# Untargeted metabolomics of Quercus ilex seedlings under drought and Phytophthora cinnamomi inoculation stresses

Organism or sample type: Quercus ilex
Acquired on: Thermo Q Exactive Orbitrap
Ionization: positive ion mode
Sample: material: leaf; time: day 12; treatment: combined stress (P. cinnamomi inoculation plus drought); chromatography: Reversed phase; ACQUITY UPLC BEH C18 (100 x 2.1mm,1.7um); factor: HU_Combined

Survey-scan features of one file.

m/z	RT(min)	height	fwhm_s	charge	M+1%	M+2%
319.224	10.03	5.7e6	3	1	20	-
299.258	10.03	4.8e6	2	1	20	-
297.242	10.03	2.7e6	3	1	23	-
495.344	10.03	1.0e7	2	1	35	-
337.204	10.03	2.2e6	2	1	20	-
140.068	10.03	1.8e6	44	-	-	-
307.260	10.04	5.1e6	2	1	21	-
274.214	10.06	5.1e6	6	1	17	-
252.232	10.06	2.0e6	6	1	17	-
194.115	10.06	4.2e6	2	1	10	-
625.318	10.07	4.7e6	2	1	39	9
497.360	10.07	3.5e6	6	1	35	-
423.273	10.07	1.5e6	2	1	31	-
277.137	10.08	5.5e6	2	2	32	-
532.347	10.08	2.5e6	2	1	30	-
553.276	10.08	1.5e6	2	1	32	-
307.224	10.08	1.4e6	3	-	-	-
497.310	10.08	1.4e6	2	1	24	-
353.268	10.08	7.6e6	2	1	24	-
341.304	10.08	1.7e6	2	1	25	-
125.986	10.09	9.1e6	45	-	-	-
363.286	10.09	8.1e6	2	1	25	-
262.214	10.09	4.3e6	2	1	17	-
240.232	10.09	2.6e6	3	1	16	-
483.380	10.10	1.8e6	3	1	33	-
394.328	10.10	1.5e6	2	1	28	-
104.107	10.10	1.1e7	2	1	6	-
518.323	10.10	8.7e6	2	1	28	6
540.305	10.10	5.1e6	2	1	30	-
278.639	10.10	4.8e6	2	2	25	-
476.276	10.12	3.0e6	2	1	27	-
338.266	10.12	3.0e6	2	1	18	-
257.615	10.12	1.5e6	2	2	25	-
498.258	10.12	1.4e6	2	1	26	-
250.214	10.14	4.9e6	2	1	13	-
312.362	10.14	4.4e6	3	1	23	-
228.232	10.14	4.1e6	2	1	14	-
614.387	10.14	1.5e6	2	1	32	-
481.364	10.15	1.5e6	3	1	32	-
351.286	10.16	2.6e6	2	1	20	-
343.224	10.16	2.2e6	2	1	20	-
352.245	10.16	1.5e6	2	1	20	-
495.344	10.16	7.3e6	3	1	31	-
701.371	10.16	2.4e6	2	1	39	-
458.310	10.16	2.1e6	4	1	27	-
353.268	10.17	1.4e7	2	1	25	-
345.239	10.17	1.4e7	2	1	22	2
277.137	10.17	8.0e6	2	2	34	-
305.247	10.17	4.2e6	3	1	19	-
553.277	10.17	1.7e6	2	1	31	-
532.347	10.17	3.6e6	2	1	29	-
599.273	10.17	1.8e6	2	1	34	-
331.224	10.19	2.3e6	5	1	21	-
240.119	10.19	1.8e6	3	2	28	-
323.255	10.20	6.1e6	3	1	20	-
423.273	10.20	3.1e6	5	-	-	-
283.263	10.20	2.2e6	3	1	21	-
739.380	10.21	2.2e6	2	1	52	17
344.210	10.21	1.6e6	2	1	20	-
477.438	10.21	7.7e6	2	1	29	5
312.184	10.21	7.5e6	2	1	18	-
270.315	10.21	3.7e6	2	1	21	-
266.188	10.21	2.5e6	2	-	-	-
455.456	10.21	1.7e6	2	1	29	-
371.162	10.22	2.2e6	10	1	18	-
381.276	10.22	7.0e6	2	1	26	-
172.133	10.23	5.5e6	2	1	12	-
447.271	10.23	2.9e6	3	1	24	-
194.115	10.23	2.7e6	2	-	-	-
368.218	10.23	2.3e6	3	1	24	-
362.200	10.24	4.1e6	4	1	19	-
430.388	10.24	3.8e6	2	1	28	-
261.221	10.24	3.1e6	5	1	18	17
316.203	10.24	7.6e6	5	1	19	-
262.214	10.25	3.1e6	2	1	17	-
240.232	10.25	2.8e6	2	1	16	-
701.371	10.25	4.4e6	2	1	33	11
384.193	10.25	4.0e6	2	1	26	-
359.172	10.25	1.7e6	2	2	36	-
297.240	10.26	3.0e6	4	1	16	-
369.276	10.27	2.6e6	3	1	28	-
341.266	10.28	6.7e6	3	1	20	-
477.333	10.28	2.6e6	2	1	28	-
288.229	10.28	1.8e6	3	1	16	-
263.198	10.28	1.5e6	2	-	-	-
385.292	10.29	8.3e6	4	1	20	3
497.359	10.29	6.4e6	3	1	32	-
429.318	10.30	9.5e6	4	1	24	3
473.344	10.30	6.3e6	3	-	-	-
391.224	10.30	2.6e6	2	1	24	-
468.389	10.30	2.3e6	3	1	26	-
437.220	10.30	2.0e6	2	1	25	-
424.362	10.30	1.5e6	3	1	23	-
353.268	10.31	5.7e6	2	1	21	-
370.294	10.31	1.8e6	2	-	-	-
512.415	10.31	2.0e6	3	1	32	-
517.370	10.32	3.6e6	4	-	-	-
539.318	10.32	3.4e6	2	1	32	-
561.396	10.32	2.3e6	4	1	33	-
474.347	10.32	1.6e6	3	1	18	-
172.133	10.32	1.0e7	2	1	9	-
194.115	10.32	8.2e6	2	1	9	-
73.065	10.32	6.3e6	26	-	-	-
188.128	10.32	2.6e6	2	-	-	-
165.112	10.32	2.6e6	2	-	-	-
368.219	10.32	2.2e6	2	1	16	-
187.132	10.32	2.2e6	2	-	-	-
210.110	10.32	1.8e6	2	-	-	-
306.240	10.32	1.5e6	2	-	-	-
507.488	10.33	1.3e7	2	1	33	6
292.203	10.33	7.0e6	3	1	20	6
237.221	10.33	5.6e6	2	1	20	-
344.216	10.33	4.5e6	2	1	20	-
299.305	10.33	2.6e6	3	1	22	-
285.290	10.33	2.5e6	3	-	-	-
109.101	10.33	2.0e6	2	-	-	-
219.210	10.33	2.0e6	2	-	-	-
406.187	10.33	1.8e6	2	1	20	-
273.221	10.33	1.6e6	2	-	-	-
322.222	10.33	2.0e6	2	-	-	-
354.172	10.33	1.6e6	2	-	-	-
677.371	10.34	2.8e6	2	1	34	-
347.172	10.34	1.4e6	2	-	-	-
104.107	10.34	4.0e6	2	-	-	-
520.339	10.34	2.3e6	2	1	28	-
513.354	10.35	1.4e6	5	-	-	-
333.239	10.35	3.8e6	5	1	19	-
478.292	10.35	2.0e6	2	1	22	-
302.245	10.36	3.3e6	2	1	15	-
313.177	10.36	3.8e6	2	1	19	-
326.200	10.36	1.9e6	3	1	17	-
277.215	10.36	1.8e6	4	-	-	-
469.328	10.36	1.7e6	3	1	38	-
325.234	10.37	4.5e6	3	1	19	-
196.111	10.37	1.5e6	2	-	-	-
437.220	10.37	1.0e7	2	1	23	-
391.224	10.37	8.0e6	3	1	23	6
443.237	10.37	3.1e6	2	1	24	-
261.221	10.37	2.4e6	2	1	18	-
421.242	10.37	1.5e6	2	-	-	-
253.213	10.38	4.6e6	2	1	15	-
425.287	10.38	2.9e6	2	1	22	-
367.281	10.38	2.8e6	4	1	26	-
539.318	10.40	7.3e6	2	1	29	6
374.302	10.40	5.3e6	2	1	24	-
376.318	10.40	4.3e6	2	1	26	-
315.252	10.41	3.6e6	2	1	19	-
335.255	10.41	3.0e6	7	1	19	-
275.258	10.41	2.9e6	2	1	18	-
389.265	10.42	2.1e6	2	1	24	-
319.284	10.42	1.4e6	2	-	-	-
385.292	10.43	1.1e7	2	1	21	-
497.359	10.43	9.9e6	3	1	32	5
429.318	10.43	8.8e6	2	1	22	-
677.371	10.43	8.8e6	2	1	32	9
465.281	10.43	3.5e6	4	-	-	-
347.171	10.43	3.2e6	2	2	32	-
331.284	10.43	2.4e6	2	1	16	-
649.449	10.43	1.4e6	2	1	25	-
473.344	10.43	6.3e6	2	1	26	-
517.370	10.43	4.2e6	2	1	26	-
561.396	10.43	2.9e6	2	1	31	-
605.422	10.43	1.9e6	2	1	35	-
512.415	10.43	1.5e6	2	1	28	-
468.389	10.43	1.4e6	2	1	26	-
679.417	10.44	3.0e6	2	1	36	12
357.203	10.45	4.7e6	2	1	20	-
309.239	10.45	1.6e6	2	-	-	-
90.976	10.45	8.7e6	50	-	-	-
335.291	10.45	2.3e6	2	1	22	-
125.986	10.46	9.0e6	9	-	-	-
425.377	10.46	7.1e6	2	1	31	-
357.224	10.46	1.5e6	2	-	-	-
491.297	10.47	2.2e6	2	1	26	-
299.237	10.47	3.6e6	2	2	37	-
580.396	10.47	1.9e6	3	-	-	-
603.333	10.47	1.4e6	2	1	35	-
581.501	10.48	1.3e7	2	1	44	10
318.219	10.48	1.3e7	4	1	19	7
370.232	10.48	1.0e7	2	1	21	-
325.321	10.48	7.6e6	3	1	20	-
245.226	10.48	5.9e6	2	1	25	-
348.238	10.48	4.4e6	2	1	31	16
432.202	10.48	2.8e6	2	1	24	-
438.219	10.48	2.4e6	2	1	22	-
339.337	10.48	2.4e6	3	1	21	-
75.560	10.48	2.1e6	2	-	-	-
184.169	10.48	2.0e6	3	-	-	-
380.187	10.48	1.8e6	2	-	-	-
382.188	10.48	1.8e6	2	-	-	-
156.138	10.48	1.7e6	2	-	-	-
643.471	10.48	1.7e6	2	1	38	-
416.186	10.48	1.6e6	2	1	21	-
170.154	10.48	1.6e6	2	-	-	-
323.304	10.48	1.5e6	2	-	-	-
142.122	10.48	1.5e6	2	-	-	-
311.255	10.48	8.4e6	4	1	20	-
311.305	10.48	3.7e6	3	1	22	-
198.185	10.48	1.6e6	2	-	-	-
389.265	10.48	1.5e6	3	1	23	-
